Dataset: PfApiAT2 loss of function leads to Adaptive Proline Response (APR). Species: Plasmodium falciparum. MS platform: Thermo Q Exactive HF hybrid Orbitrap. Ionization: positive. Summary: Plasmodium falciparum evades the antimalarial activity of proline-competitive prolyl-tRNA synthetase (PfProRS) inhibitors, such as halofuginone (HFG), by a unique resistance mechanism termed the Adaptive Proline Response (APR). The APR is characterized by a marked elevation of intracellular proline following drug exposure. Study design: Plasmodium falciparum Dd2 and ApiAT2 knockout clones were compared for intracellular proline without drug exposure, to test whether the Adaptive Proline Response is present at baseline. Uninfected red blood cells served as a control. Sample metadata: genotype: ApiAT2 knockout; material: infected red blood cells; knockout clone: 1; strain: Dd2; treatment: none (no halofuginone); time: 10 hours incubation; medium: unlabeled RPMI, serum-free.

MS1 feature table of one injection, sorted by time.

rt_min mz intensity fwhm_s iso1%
1.98 478.197 1.5e6 3 34
1.98 367.335 9.3e5 3 36
1.98 312.325 7.6e5 3 24
1.98 107.070 4.1e5 11 -
1.98 600.468 3.9e5 3 -
1.98 269.174 3.4e5 9 -
1.99 542.249 1.1e6 3 29
1.99 614.331 3.6e5 3 48
1.99 192.138 6.7e5 3 -
1.99 350.326 6.4e5 4 -
1.99 748.366 2.8e5 2 43
2.00 212.107 4.8e5 3 -
2.00 282.278 2.4e6 3 19
2.00 284.294 3.3e6 3 20
2.00 451.172 4.0e5 2 27
2.00 267.112 3.4e5 9 -
2.01 364.341 5.3e5 3 29
2.01 347.315 4.9e5 2 -
2.01 376.318 4.6e5 3 -
2.01 448.186 2.9e5 3 -
2.01 446.217 2.5e6 2 29
2.01 297.133 2.3e6 5 17
2.01 256.117 1.1e6 3 15
2.01 133.065 6.7e5 6 -
2.01 152.070 5.5e5 6 -
2.01 359.159 3.6e5 3 -
2.01 113.060 3.2e5 8 -
2.01 453.187 3.1e5 3 -
2.02 280.263 2.1e6 2 19
2.02 224.091 1.1e6 3 13
2.02 374.302 8.4e5 2 29
2.02 333.299 8.0e5 3 -
2.02 595.254 5.1e5 3 45
2.02 212.201 4.6e5 4 -
2.02 565.565 3.4e5 2 36
2.02 474.247 3.3e5 2 -
2.02 184.097 3.3e5 2 -
2.02 287.138 2.9e5 3 -
2.02 399.394 2.7e5 2 -
2.02 263.236 2.6e5 3 -
